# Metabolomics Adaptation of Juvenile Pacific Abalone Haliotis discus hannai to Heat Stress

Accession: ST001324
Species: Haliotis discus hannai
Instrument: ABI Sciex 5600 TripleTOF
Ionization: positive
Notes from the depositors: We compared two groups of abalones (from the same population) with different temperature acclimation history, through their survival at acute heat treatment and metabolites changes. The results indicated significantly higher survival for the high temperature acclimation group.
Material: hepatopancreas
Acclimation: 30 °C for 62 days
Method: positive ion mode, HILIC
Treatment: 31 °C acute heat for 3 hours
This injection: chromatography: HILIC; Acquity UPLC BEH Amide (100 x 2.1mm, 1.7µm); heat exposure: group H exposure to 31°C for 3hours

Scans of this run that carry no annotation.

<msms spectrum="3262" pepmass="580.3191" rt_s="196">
<mass_to_charge>69.0703 104.1030 135.0798 184.0853 240.0131 250.0742 254.0857 395.3102 411.2451 415.9262 428.4746 433.2261 435.9329 437.2014 437.9392 453.3406 465.2846 572.3021</mass_to_charge>
<y>98 114 114 228 98 98 98 999 98 98 98 98 98 98 98 114 570 228</y>
</msms>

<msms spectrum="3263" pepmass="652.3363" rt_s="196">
<mass_to_charge>81.0365 149.0975 163.1082 181.1249 184.0662 324.1902 395.3157 453.3317 465.2907 479.8680 480.3052 488.0819 527.4761 532.1500 580.2091 592.2159 634.3563 635.3619</mass_to_charge>
<y>285 333 999 333 333 285 666 333 666 285 285 285 333 333 333 333 333 333</y>
</msms>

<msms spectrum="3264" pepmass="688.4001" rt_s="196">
<mass_to_charge>133.0816 221.0952 344.9903 356.0530 359.0663 376.2205 431.0761 432.0891 433.0623 490.2668 503.3150 523.3146 535.2243 616.0366 628.2340 652.2767 653.3647 688.4055</mass_to_charge>
<y>250 250 250 250 250 999 250 250 250 250 250 500 250 250 250 250 250 500</y>
</msms>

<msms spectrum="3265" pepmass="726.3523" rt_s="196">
<mass_to_charge>111.0500 133.0946 157.0668 177.1171 184.0758 211.1447 217.1057 274.1937 278.0840 293.2814 294.9442 297.1227 363.9450 465.3058 535.2828 640.3163 688.2986 688.4461</mass_to_charge>
<y>428 428 428 428 428 428 428 500 428 428 428 428 428 999 500 500 500 500</y>
</msms>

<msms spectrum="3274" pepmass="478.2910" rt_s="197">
<mass_to_charge>44.0526 62.0624 115.0873 211.1589 245.1828 249.1927 251.1353 252.1763 281.0374 282.1575 334.0790 337.2638 355.0779 355.2527 372.2623 393.2369 417.2397 418.1099</mass_to_charge>
<y>500 500 500 999 500 500 500 500 500 500 500 999 500 500 500 500 500 500</y>
</msms>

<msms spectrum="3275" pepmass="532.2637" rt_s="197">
<mass_to_charge>104.1102 129.0597 133.0914 184.0700 203.1400 211.1446 227.1369 231.1423 253.1391 329.2142 391.2442 454.1997 469.3278 472.1694 478.3331 487.3339 496.2872 514.2948</mass_to_charge>
<y>500 250 250 749 250 500 250 250 250 250 500 250 500 500 749 250 250 999</y>
</msms>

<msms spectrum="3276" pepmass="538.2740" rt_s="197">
<mass_to_charge>104.1116 127.0973 147.0626 149.0443 184.0757 221.0743 223.0804 225.0620 281.0515 283.0457 328.9516 343.0016 415.0324 416.0293 417.0388 505.1135 532.2245 538.2813</mass_to_charge>
<y>433 144 433 288 433 144 288 144 721 999 288 721 288 433 577 288 288 718</y>
</msms>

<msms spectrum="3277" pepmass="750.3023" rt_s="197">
<mass_to_charge>147.0660 244.0707 281.0468 283.0457 507.2476 531.2330 532.2375 533.2559 732.2762 750.2963</mass_to_charge>
<y>48 48 48 48 121 48 210 48 999 598</y>
</msms>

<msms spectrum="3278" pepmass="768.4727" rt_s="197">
<mass_to_charge>133.0914 175.1421 202.0619 207.1129 418.2133 453.3944 476.3712 507.2191 531.2103 532.2472 533.2592 567.4111 568.4191 706.2094 732.2838 750.3118 750.4888 768.4693</mass_to_charge>
<y>64 64 129 64 129 64 193 64 64 193 129 129 749 64 999 320 129 536</y>
</msms>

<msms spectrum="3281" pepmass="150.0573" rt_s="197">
<mass_to_charge>44.0526 45.0364 46.0654 46.9971 55.0554 56.0546 57.0639 60.0487 61.0086 65.0444 66.0478 67.0566 73.0513 85.0689 94.0398 104.0514 122.0767 134.0154</mass_to_charge>
<y>428 999 428 428 428 428 428 500 428 999 500 999 500 999 500 500 999 500</y>
</msms>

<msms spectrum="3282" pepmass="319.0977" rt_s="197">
<mass_to_charge>42.0391 98.9774 112.0593 114.0930 127.0260 128.0416 130.0883 141.0167 143.0179 193.1241 194.1175 197.0022 198.9736 214.9515 241.0243 257.1592 302.1945 319.0968</mass_to_charge>
<y>285 666 333 333 333 333 333 333 666 333 333 333 999 666 333 333 333 999</y>
</msms>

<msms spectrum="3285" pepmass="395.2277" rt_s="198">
<mass_to_charge>55.0199 89.0586 120.0851 125.0587 126.1311 127.0355 129.0533 166.0865 211.1508 219.1666 221.1453 225.0830 227.1814 229.0002 237.1609 247.1738 251.1687 372.2759</mass_to_charge>
<y>285 999 666 285 285 285 333 333 666 285 285 333 333 333 333 666 333 333</y>
</msms>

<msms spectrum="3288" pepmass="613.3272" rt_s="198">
<mass_to_charge>184.0738 221.0868 222.0804 224.0848 226.1236 269.1444 281.0586 282.0442 282.1740 355.0620 356.0875 357.0533 358.0684 399.1162 403.9793 411.1994 524.2632 613.3224</mass_to_charge>
<y>500 500 250 250 250 250 250 250 250 250 500 749 500 250 250 250 500 999</y>
</msms>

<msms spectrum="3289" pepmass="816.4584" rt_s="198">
<mass_to_charge>89.0613 104.1087 125.0414 171.0783 181.1249 186.0773 203.1320 212.1832 218.0613 222.0804 247.1671 290.0822 319.1044 357.0640 524.2793 560.3302 613.3051 798.4477</mass_to_charge>
<y>285 285 333 285 999 285 285 285 285 285 285 285 285 666 666 333 333 333</y>
</msms>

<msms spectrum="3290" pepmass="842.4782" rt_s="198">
<mass_to_charge>141.0518 163.1082 181.1249 221.1495 261.1406 293.1875 351.1328 375.6537 392.2566 554.3521 746.9091 753.3943 782.1797 782.2898 782.4313 816.4643 825.4148 842.4828</mass_to_charge>
<y>172 172 401 172 172 201 172 172 172 201 201 201 201 201 201 803 201 999</y>
</msms>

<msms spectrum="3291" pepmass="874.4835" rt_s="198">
<mass_to_charge>125.0681 167.0822 202.0659 220.2727 221.1558 223.1308 327.1242 348.1583 362.1537 641.4083 733.4441 750.2886 814.1812 831.4210 842.4951 856.4161 871.7410 874.4774</mass_to_charge>
<y>69 69 81 69 69 69 69 69 69 81 81 162 81 81 162 81 81 999</y>
</msms>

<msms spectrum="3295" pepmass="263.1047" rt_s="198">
<mass_to_charge>83.0001 86.0633 101.0093 111.0056 143.0565</mass_to_charge>
<y>260 31 999 160 105</y>
</msms>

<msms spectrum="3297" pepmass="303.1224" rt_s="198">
<mass_to_charge>59.0629 72.0841 96.0825 97.0658 100.0807 114.0915 128.0702 131.1241 183.0438 206.1251 213.1586 224.1353 241.1551 258.1810 284.1224 285.1110</mass_to_charge>
<y>78 39 78 39 78 999 177 59 59 39 39 78 98 39 39 292</y>
</msms>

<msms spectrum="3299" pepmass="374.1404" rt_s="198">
<mass_to_charge>59.0586 71.0889 88.1143 114.0945 128.0734 132.1010 170.1550 184.1711 187.0620 192.0632 197.1679 198.1478 210.0760 224.1290 242.1425 247.1826 329.2396 374.1354</mass_to_charge>
<y>58 58 58 999 58 87 186 58 58 116 58 974 58 87 145 87 145 547</y>
</msms>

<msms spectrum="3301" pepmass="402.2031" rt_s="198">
<mass_to_charge>81.0693 86.0959 155.1478 172.0870 198.0687 199.1718 243.0903 256.9609 359.1301 377.1450</mass_to_charge>
<y>39 80 39 52 39 39 999 52 52 768</y>
</msms>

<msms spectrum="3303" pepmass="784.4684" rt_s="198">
<mass_to_charge>163.1135 181.1230 784.4568</mass_to_charge>
<y>46 999 488</y>
</msms>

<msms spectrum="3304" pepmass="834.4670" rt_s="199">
<mass_to_charge>125.0634 163.1117 181.1230 202.0698 355.0725 356.0476 458.0531 504.3431 583.4019 584.4138 615.4122 633.4009 654.9279 724.3690 784.4529 798.4277 816.4521 834.4626</mass_to_charge>
<y>114 114 844 252 38 38 38 38 76 38 38 114 38 38 999 76 114 284</y>
</msms>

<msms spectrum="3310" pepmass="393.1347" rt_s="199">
<mass_to_charge>57.0352 69.0364 71.0167 172.0870 198.0668 200.0812 243.0903 249.1550 359.1407 377.1450</mass_to_charge>
<y>30 30 30 40 55 50 999 40 50 528</y>
</msms>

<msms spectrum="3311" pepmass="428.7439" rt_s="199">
<mass_to_charge>59.0640 67.0578 71.0913 85.0300 93.0720 97.0782 100.1158 107.0862 133.1043 170.0780 186.0945 210.1554 249.1550 329.1861 337.2070 354.2362 371.2544 393.2480</mass_to_charge>
<y>249 99 50 50 50 50 50 50 50 50 50 50 99 99 199 149 99 999</y>
</msms>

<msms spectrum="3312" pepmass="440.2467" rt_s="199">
<mass_to_charge>70.0701 86.0998 114.0930 133.0816 141.1085 169.1045 184.0719 201.1221 209.1198 222.1223 240.1371 242.1469 252.0893 259.9293 272.1660 295.9224 369.2075 370.1586</mass_to_charge>
<y>283 189 189 94 94 189 999 653 94 189 189 94 94 94 94 94 94 94</y>
</msms>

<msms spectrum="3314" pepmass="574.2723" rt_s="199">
<mass_to_charge>86.1011 103.0361 104.1087 184.0738 186.1214 389.2593 391.2080 394.0286 399.1302 423.1881 512.2890 514.0526 515.2002 534.2850 552.1077 552.2927 556.2826 574.2769</mass_to_charge>
<y>37 37 74 999 37 74 74 37 37 74 37 74 111 111 37 262 74 111</y>
</msms>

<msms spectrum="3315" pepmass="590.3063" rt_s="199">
<mass_to_charge>46.0711 104.1044 133.0913 138.0983 183.8298 184.0719 192.0924 391.2025 432.1971 453.3435 486.1495 515.1747 531.2037 546.2526 558.2664 572.3052 574.1961 574.3039</mass_to_charge>
<y>171 200 171 171 171 999 171 200 200 400 200 200 200 200 200 200 400 400</y>
</msms>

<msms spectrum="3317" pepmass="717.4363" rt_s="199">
<mass_to_charge>163.0597 255.1013 270.2822 274.0889 318.1361 326.0499 332.0939 341.0758 343.1786 344.1529 365.1631 527.2759 544.3264 546.2296 699.2618 712.3619 715.1964 717.4266</mass_to_charge>
<y>46 46 39 39 39 39 39 39 39 39 39 39 39 39 46 46 46 999</y>
</msms>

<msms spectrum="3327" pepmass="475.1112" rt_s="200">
<mass_to_charge>249.1660 281.0373 295.0479 299.0465 323.0474 325.0889 339.0907 341.0576 353.0497 355.0672 373.0896 415.0896 433.0914</mass_to_charge>
<y>117 117 117 117 117 117 117 822 117 999 176 445 117</y>
</msms>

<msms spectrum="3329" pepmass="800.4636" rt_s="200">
<mass_to_charge>83.0539 120.0789 125.0586 163.1117 181.1229 183.1084 202.0698 399.1301 431.1838 576.3160 581.4043 599.4050 600.4031 741.0483 775.2191 775.4265 782.2542 782.4271</mass_to_charge>
<y>42 36 42 166 999 42 42 83 42 42 42 83 42 42 42 42 42 83</y>
</msms>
